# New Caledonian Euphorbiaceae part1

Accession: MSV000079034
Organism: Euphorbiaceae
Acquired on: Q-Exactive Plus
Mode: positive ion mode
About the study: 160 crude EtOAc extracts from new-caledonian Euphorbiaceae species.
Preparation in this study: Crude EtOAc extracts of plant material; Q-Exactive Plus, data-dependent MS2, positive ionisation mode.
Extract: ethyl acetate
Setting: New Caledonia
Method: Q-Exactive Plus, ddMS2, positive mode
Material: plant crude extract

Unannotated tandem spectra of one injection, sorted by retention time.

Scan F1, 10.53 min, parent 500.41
- 204.1756,100
- 150.1282,67
- 500.4128,51
- 69.0709,37
- 81.0707,36
- 108.0816,34
- 205.1790,32
- 482.3999,29
- 107.0862,28
- 468.3856,27
- 121.1019,26
- 133.1018,25
- 95.0864,25
- 63.9318,23

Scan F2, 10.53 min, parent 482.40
- 81.0707,100
- 69.0708,69
- 482.4018,68
- 95.0863,46
- 124.0763,33
- 107.0862,33
- 93.0706,31
- 109.1018,28
- 121.1018,27
- 217.1231,22
- 135.1172,20
- 94.0659,20
- 110.0607,17
- 464.3903,16

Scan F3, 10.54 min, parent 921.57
- 519.2312,100
- 518.2324,75
- 492.2498,72
- 564.2713,72
- 504.2517,56
- 476.2150,53
- 536.2649,49
- 536.2516,48
- 491.2462,47
- 563.2682,37
- 503.2474,36
- 652.2883,30
- 520.2816,29
- 535.2584,29

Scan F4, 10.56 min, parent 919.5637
- 518.2343,100
- 563.2700,59
- 491.2472,53
- 503.2484,46
- 475.2146,43
- 535.2411,42
- 420.2332,37
- 519.2764,26
- 477.2662,25
- 651.2863,24
- 521.2170,22
- 549.2523,20
- 531.2423,20
- 476.2121,19

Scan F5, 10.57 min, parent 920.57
- 518.2342,100
- 491.2475,64
- 563.2696,56
- 503.2483,48
- 519.2377,47
- 475.2144,42
- 535.2418,38
- 492.2510,38
- 564.2737,36
- 420.2333,34
- 504.2547,31
- 476.2123,29
- 536.2487,25
- 651.2844,24

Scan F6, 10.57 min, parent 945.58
- 607.2587,100
- 589.2483,67
- 561.2535,61
- 667.2807,43
- 617.2427,39
- 579.2657,36
- 649.2695,34
- 529.2269,33
- 608.2627,31
- 533.2202,24
- 573.2532,20
- 548.2446,17
- 501.2326,17
- 590.2524,16

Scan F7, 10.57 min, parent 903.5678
- 531.2429,100
- 547.2371,97
- 559.2378,34
- 825.5337,34
- 575.2316,33
- 515.2484,31
- 503.2501,30
- 519.2429,30
- 591.2632,29
- 607.2585,26
- 548.2401,26
- 532.2473,25
- 501.2318,20
- 485.2360,19

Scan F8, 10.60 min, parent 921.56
- 532.2416,100
- 531.2384,60
- 519.2275,52
- 560.2363,52
- 592.2626,47
- 504.2486,43
- 492.2466,37
- 518.2292,37
- 564.2687,34
- 533.2446,33
- 516.2470,33
- 477.2599,27
- 486.2392,25
- 503.2446,25

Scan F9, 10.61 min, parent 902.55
- 825.5303,100
- 460.2252,62
- 519.2390,51
- 591.2595,49
- 531.2391,46
- 547.2289,44
- 492.2531,40
- 473.2334,31
- 503.2449,30
- 515.2443,26
- 459.2166,24
- 533.2551,22
- 575.2246,20
- 505.2198,20

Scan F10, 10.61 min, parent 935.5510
- 503.2441,100
- 504.2482,21
- 606.2829,13
- 520.2472,11
- 547.2335,9
- 607.2577,9
- 476.2584,8
- 521.2545,4
- 578.2850,4
- 492.2491,4
- 519.2403,3
- 548.2369,3
- 579.2717,3
- 465.2290,3

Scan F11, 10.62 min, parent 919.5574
- 531.2401,100
- 559.2349,49
- 591.2610,43
- 515.2449,29
- 503.2455,27
- 485.2342,24
- 532.2435,22
- 518.2319,18
- 476.2627,16
- 513.2294,16
- 504.2522,15
- 560.2387,11
- 563.2671,11
- 477.2701,11

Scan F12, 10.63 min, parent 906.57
- 827.5385,100
- 461.2288,66
- 462.2333,48
- 828.5408,46
- 460.2238,42
- 520.2426,42
- 521.2468,41
- 493.2576,33
- 533.2484,24
- 494.2602,24
- 548.2309,21
- 549.2333,20
- 532.2422,19
- 506.2241,18

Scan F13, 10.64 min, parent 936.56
- 503.2451,100
- 504.2485,53
- 520.2476,14
- 607.2670,11
- 606.2850,11
- 547.2355,9
- 476.2599,9
- 521.2530,8
- 548.2384,6
- 477.2659,6
- 505.2536,6
- 608.2590,5
- 493.2575,3
- 501.2278,3

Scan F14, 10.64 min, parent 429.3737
- 165.0912,100
- 57.0707,18
- 163.1118,17
- 71.0862,15
- 177.0912,13
- 205.1226,13
- 191.1067,12
- 149.0961,10
- 85.1017,8
- 164.0833,7
- 95.0860,6
- 219.1383,6
- 166.0946,5
- 175.1121,5

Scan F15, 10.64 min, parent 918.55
- 531.2401,100
- 559.2348,50
- 591.2610,47
- 503.2454,35
- 515.2452,27
- 485.2348,20
- 513.2296,15
- 476.2606,15
- 659.2875,12
- 504.2532,10
- 599.2664,8
- 541.2239,8
- 459.2180,7
- 627.2609,6

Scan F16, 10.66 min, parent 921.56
- 532.2428,100
- 560.2374,54
- 531.2396,53
- 592.2640,41
- 533.2462,31
- 516.2479,29
- 559.2343,27
- 504.2496,23
- 486.2396,22
- 591.2607,21
- 515.2426,21
- 477.2636,19
- 514.2325,17
- 561.2408,16

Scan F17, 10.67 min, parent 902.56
- 460.2247,100
- 825.5292,81
- 519.2377,70
- 492.2513,70
- 505.2200,32
- 459.2163,31
- 531.2381,28
- 473.2331,26
- 533.2540,22
- 635.2847,22
- 520.2453,21
- 515.2433,21
- 547.2556,19
- 503.2446,16

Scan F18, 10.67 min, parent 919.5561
- 531.2391,100
- 559.2338,52
- 591.2600,45
- 515.2441,29
- 503.2444,28
- 485.2336,22
- 532.2424,21
- 476.2590,19
- 513.2283,15
- 504.2503,15
- 659.2860,10
- 592.2631,10
- 560.2367,10
- 599.2648,8

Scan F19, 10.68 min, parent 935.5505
- 503.2441,100
- 504.2478,23
- 520.2463,14
- 606.2832,11
- 547.2337,9
- 607.2558,9
- 476.2578,9
- 519.2393,7
- 492.2509,4
- 548.2401,3
- 501.2296,3
- 521.2546,3
- 579.2645,3
- 477.2710,3

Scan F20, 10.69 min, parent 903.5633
- 460.2249,100
- 492.2515,65
- 519.2385,63
- 825.5296,57
- 531.2389,40
- 459.2161,32
- 520.2438,31
- 461.2299,31
- 505.2194,31
- 533.2550,22
- 826.5325,21
- 635.2868,20
- 473.2335,20
- 515.2441,19

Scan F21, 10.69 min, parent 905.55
- 540.2355,100
- 505.2224,67
- 539.2282,48
- 567.2231,39
- 461.2287,33
- 523.2338,29
- 549.2108,26
- 460.2238,25
- 506.2251,22
- 520.2426,21
- 541.2383,19
- 826.5319,18
- 493.2552,17
- 532.2440,13

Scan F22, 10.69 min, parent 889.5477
- 533.2165,100
- 561.2122,22
- 517.2224,21
- 593.2385,19
- 534.2131,17
- 505.2234,15
- 487.2114,14
- 551.2271,10
- 594.2781,8
- 69.0704,6
- 611.2494,5
- 562.2147,5
- 523.2368,5
- 515.2045,4

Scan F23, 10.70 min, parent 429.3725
- 165.0908,100
- 57.0705,18
- 71.0860,15
- 191.1064,15
- 163.1114,15
- 205.1221,14
- 177.0908,12
- 149.0960,9
- 164.0829,9
- 85.1016,8
- 95.0858,8
- 166.0939,6
- 219.1375,6
- 175.1114,6

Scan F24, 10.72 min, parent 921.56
- 532.2418,100
- 531.2386,60
- 504.2478,55
- 560.2366,51
- 592.2631,50
- 516.2468,34
- 503.2433,33
- 533.2451,32
- 559.2335,29
- 477.2629,28
- 505.2533,25
- 486.2390,25
- 591.2594,25
- 515.2426,21

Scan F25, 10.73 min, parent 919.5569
- 531.2384,100
- 503.2433,69
- 591.2592,53
- 559.2330,47
- 504.2492,30
- 476.2585,29
- 515.2437,26
- 465.2279,23
- 532.2421,22
- 485.2331,21
- 513.2288,15
- 477.2678,13
- 832.5475,13
- 560.2358,12

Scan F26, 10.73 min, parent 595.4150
- 205.1580,100
- 145.1007,94
- 121.1010,91
- 119.0855,88
- 95.0857,74
- 63.9867,73
- 535.2241,70
- 133.1011,69
- 81.0703,66
- 107.0857,65
- 157.1011,59
- 147.1162,57
- 135.0798,55
- 105.0699,53

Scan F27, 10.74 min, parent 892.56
- 534.2215,100
- 535.2245,94
- 533.2182,39
- 536.2272,23
- 563.2192,22
- 562.2163,19
- 506.2260,19
- 518.2265,19
- 595.2458,18
- 488.2179,16
- 519.2303,15
- 594.2424,15
- 507.2304,14
- 489.2242,13

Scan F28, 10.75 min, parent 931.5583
- 607.2559,100
- 547.2348,47
- 592.2643,40
- 575.2300,33
- 531.2396,30
- 519.2405,29
- 591.2602,27
- 565.2452,26
- 608.2587,21
- 652.2866,19
- 593.2603,17
- 532.2438,13
- 548.2385,13
- 501.2300,11

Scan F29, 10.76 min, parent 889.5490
- 533.2179,100
- 561.2126,21
- 534.2206,20
- 593.2385,17
- 517.2230,16
- 505.2229,16
- 487.2124,15
- 551.2274,7
- 523.2359,5
- 611.2490,5
- 543.2017,5
- 562.2164,4
- 461.1942,4
- 515.2068,4

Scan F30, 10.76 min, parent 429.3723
- 165.0907,100
- 57.0705,21
- 163.1115,16
- 71.0860,15
- 205.1220,14
- 191.1063,14
- 177.0907,12
- 149.0958,11
- 164.0829,8
- 85.1016,8
- 81.0702,7
- 95.0857,6
- 219.1372,6
- 175.1115,5

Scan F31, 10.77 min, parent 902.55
- 825.5311,100
- 515.2448,79
- 503.2450,79
- 473.2338,67
- 575.2678,65
- 531.2401,63
- 591.2605,48
- 459.2166,38
- 519.2394,30
- 559.2339,29
- 547.2269,27
- 487.2530,27
- 485.2345,20
- 460.2253,20

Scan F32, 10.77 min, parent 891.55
- 534.2216,100
- 533.2186,57
- 535.2247,31
- 562.2166,21
- 594.2426,17
- 518.2268,16
- 488.2182,15
- 506.2270,15
- 517.2224,11
- 561.2131,11
- 505.2228,11
- 487.2128,10
- 593.2393,8
- 552.2325,8

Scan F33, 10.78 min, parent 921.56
- 532.2424,100
- 504.2484,66
- 531.2396,62
- 592.2638,58
- 560.2370,52
- 477.2627,37
- 503.2439,35
- 505.2545,30
- 533.2465,29
- 591.2598,29
- 559.2343,27
- 516.2476,27
- 476.2601,24
- 515.2426,22

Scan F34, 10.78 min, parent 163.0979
- 122.0715,100
- 163.0979,99
- 54.0346,83
- 81.0452,62
- 136.0869,61
- 113.9639,15
- 95.0608,9
- 121.0641,9
- 80.0375,8
- 135.1045,7
- 107.0859,7
- 121.0765,6
- 123.0789,6
- 97.0767,6

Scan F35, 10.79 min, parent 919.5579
- 531.2408,100
- 503.2456,58
- 591.2618,58
- 559.2355,49
- 476.2609,35
- 504.2520,34
- 515.2465,26
- 532.2451,22
- 485.2355,17
- 545.2587,13
- 513.2297,12
- 541.2252,12
- 518.2322,11
- 592.2665,11

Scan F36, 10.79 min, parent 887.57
- 593.2776,100
- 533.2586,80
- 827.5480,36
- 592.2693,35
- 887.5684,30
- 594.2808,23
- 459.2181,21
- 534.2601,21
- 549.2296,19
- 505.2234,18
- 473.2351,15
- 575.2678,15
- 609.2712,13
- 828.5505,12

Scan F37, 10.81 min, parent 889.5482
- 533.2181,100
- 561.2135,23
- 534.2177,19
- 593.2383,19
- 505.2235,16
- 517.2235,15
- 487.2118,14
- 551.2285,8
- 828.5502,5
- 543.2044,5
- 69.0705,5
- 523.2360,5
- 562.2160,5
- 594.2734,5

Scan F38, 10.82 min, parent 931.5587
- 607.2554,100
- 547.2341,47
- 575.2288,32
- 531.2397,24
- 608.2590,23
- 565.2454,23
- 519.2415,23
- 475.2060,12
- 501.2305,12
- 625.2646,11
- 548.2386,10
- 503.2519,10
- 529.2251,8
- 557.2202,8

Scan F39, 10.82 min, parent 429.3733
- 165.0910,100
- 57.0706,18
- 163.1117,15
- 177.0910,15
- 191.1066,14
- 205.1223,14
- 71.0861,13
- 164.0831,9
- 149.0960,9
- 85.1016,7
- 175.1119,6
- 166.0942,6
- 95.0860,6
- 219.1376,5

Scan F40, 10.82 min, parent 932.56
- 607.2551,100
- 608.2591,57
- 547.2339,44
- 575.2292,32
- 519.2407,31
- 531.2402,25
- 548.2378,24
- 565.2462,24
- 576.2327,22
- 501.2299,18
- 566.2484,16
- 475.2079,16
- 520.2452,16
- 532.2438,14

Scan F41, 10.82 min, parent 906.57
- 577.2711,100
- 576.2695,95
- 474.2367,84
- 516.2474,70
- 517.2513,69
- 475.2401,67
- 460.2205,45
- 473.2324,44
- 515.2431,38
- 827.5353,38
- 488.2545,38
- 461.2250,34
- 575.2652,34
- 489.2571,28

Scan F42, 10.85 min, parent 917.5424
- 552.2357,100
- 517.2228,89
- 551.2285,43
- 535.2335,38
- 561.2123,34
- 579.2233,26
- 518.2269,21
- 553.2394,18
- 621.2328,16
- 479.2042,12
- 507.2403,11
- 508.2457,11
- 593.2385,10
- 562.2177,10

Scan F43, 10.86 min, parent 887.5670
- 827.5453,100
- 593.2747,83
- 887.5661,81
- 533.2545,65
- 459.2171,42
- 575.2649,40
- 473.2329,37
- 828.5491,35
- 809.5352,24
- 515.2439,23
- 487.2495,21
- 547.2720,18
- 594.2791,18
- 460.2212,17

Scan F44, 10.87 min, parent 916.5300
- 517.2231,100
- 552.2360,92
- 551.2282,44
- 535.2336,38
- 561.2125,34
- 579.2229,32
- 621.2334,16
- 479.2044,12
- 507.2397,11
- 593.2386,10
- 69.0704,9
- 508.2466,8
- 524.2413,8
- 480.2124,8

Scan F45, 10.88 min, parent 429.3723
- 165.0909,100
- 57.0705,18
- 163.1116,16
- 205.1222,15
- 71.0861,15
- 177.0910,14
- 191.1066,13
- 149.0960,11
- 164.0830,8
- 95.0859,7
- 85.1017,7
- 166.0945,6
- 219.1376,6
- 81.0704,6

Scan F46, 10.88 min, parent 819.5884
- 187.0364,100
- 655.5421,41
- 283.2031,20
- 656.5458,11
- 351.2646,8
- 81.0703,5
- 188.0418,4
- 215.1408,4
- 447.2525,4
- 175.0366,4
- 379.1865,4
- 95.0859,3
- 365.2803,3
- 109.1014,3

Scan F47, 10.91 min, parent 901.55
- 545.2178,100
- 573.2125,28
- 529.2230,27
- 517.2225,27
- 499.2122,26
- 546.2206,24
- 823.5154,14
- 605.2393,13
- 851.5089,12
- 518.2277,10
- 555.2021,9
- 563.2279,9
- 535.2338,7
- 527.2072,6

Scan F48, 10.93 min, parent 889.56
- 533.2160,100
- 550.2539,51
- 610.2743,37
- 549.2493,28
- 505.2220,27
- 593.2415,25
- 609.2692,24
- 594.2821,24
- 611.2600,23
- 561.2136,22
- 551.2393,20
- 517.2223,17
- 534.2286,16
- 828.5499,16

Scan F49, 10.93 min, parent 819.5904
- 187.0366,100
- 351.2657,18
- 655.5428,17
- 188.0406,14
- 656.5465,14
- 419.3283,9
- 352.2694,8
- 565.3344,8
- 283.2036,8
- 81.0705,8
- 539.3199,7
- 657.5480,4
- 69.0705,4
- 127.0391,3

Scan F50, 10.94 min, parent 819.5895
- 187.0363,100
- 655.5418,30
- 351.2654,21
- 419.3283,13
- 656.5452,9
- 188.0420,7
- 283.2021,5
- 186.0287,3
- 81.0703,3
- 310.1528,3
- 189.0516,3
- 95.0858,3
- 487.3878,2
- 93.0701,2

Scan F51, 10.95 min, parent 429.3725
- 165.0909,100
- 57.0706,21
- 71.0861,17
- 163.1116,16
- 191.1065,14
- 177.0910,14
- 205.1221,12
- 149.0960,11
- 85.1016,7
- 164.0829,7
- 95.0860,6
- 175.1113,6
- 81.0704,6
- 166.0945,5

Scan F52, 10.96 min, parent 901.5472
- 545.2181,100
- 573.2130,27
- 499.2124,25
- 529.2234,24
- 546.2214,23
- 517.2233,22
- 605.2389,13
- 555.2018,8
- 574.2159,7
- 518.2281,6
- 535.2354,6
- 69.0704,5
- 530.2277,5
- 563.2282,5

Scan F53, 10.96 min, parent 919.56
- 503.2444,100
- 517.2242,34
- 518.2275,28
- 553.2399,26
- 504.2486,26
- 552.2329,25
- 537.2502,24
- 547.2334,19
- 545.2174,16
- 465.2280,15
- 501.2288,14
- 565.2454,14
- 531.2405,13
- 536.2366,12

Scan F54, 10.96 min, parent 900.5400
- 545.2180,100
- 573.2126,28
- 517.2232,26
- 499.2123,24
- 529.2231,23
- 605.2386,13
- 555.2020,8
- 561.2122,6
- 535.2344,6
- 527.2074,5
- 563.2281,5
- 69.0704,5
- 473.1927,4
- 501.2347,4

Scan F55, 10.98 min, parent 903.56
- 546.2211,100
- 545.2180,54
- 547.2220,29
- 500.2170,27
- 574.2156,27
- 518.2267,25
- 530.2263,23
- 499.2122,19
- 529.2220,16
- 517.2227,16
- 531.2360,14
- 573.2125,13
- 519.2335,13
- 606.2397,12

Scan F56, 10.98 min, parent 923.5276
- 551.2050,100
- 595.1947,22
- 552.2083,20
- 645.2322,8
- 569.2147,7
- 601.2418,5
- 585.2102,5
- 586.2170,4
- 627.2224,4
- 596.1978,4
- 523.2107,3
- 525.2255,2
- 126.1026,2

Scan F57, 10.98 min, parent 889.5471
- 533.2178,100
- 505.2229,40
- 593.2392,35
- 611.2493,33
- 551.2280,29
- 561.2133,25
- 534.2201,20
- 517.2231,19
- 523.2368,17
- 552.2353,14
- 487.2128,13
- 477.1860,11
- 506.2283,10
- 565.2446,9

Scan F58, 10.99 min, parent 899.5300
- 517.2234,100
- 561.2130,90
- 593.2391,28
- 621.2337,24
- 515.2075,22
- 562.2183,15
- 516.2153,13
- 518.2275,9
- 548.2043,8
- 563.2287,8
- 533.2168,8
- 505.1809,8
- 545.2185,7
- 535.2347,7

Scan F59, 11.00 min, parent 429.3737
- 165.0914,100
- 163.1122,18
- 57.0707,17
- 205.1229,14
- 177.0914,14
- 71.0863,13
- 191.1069,12
- 149.0965,9
- 85.1019,8
- 95.0861,7
- 164.0835,6
- 81.0706,5
- 166.0945,5
- 219.1380,5
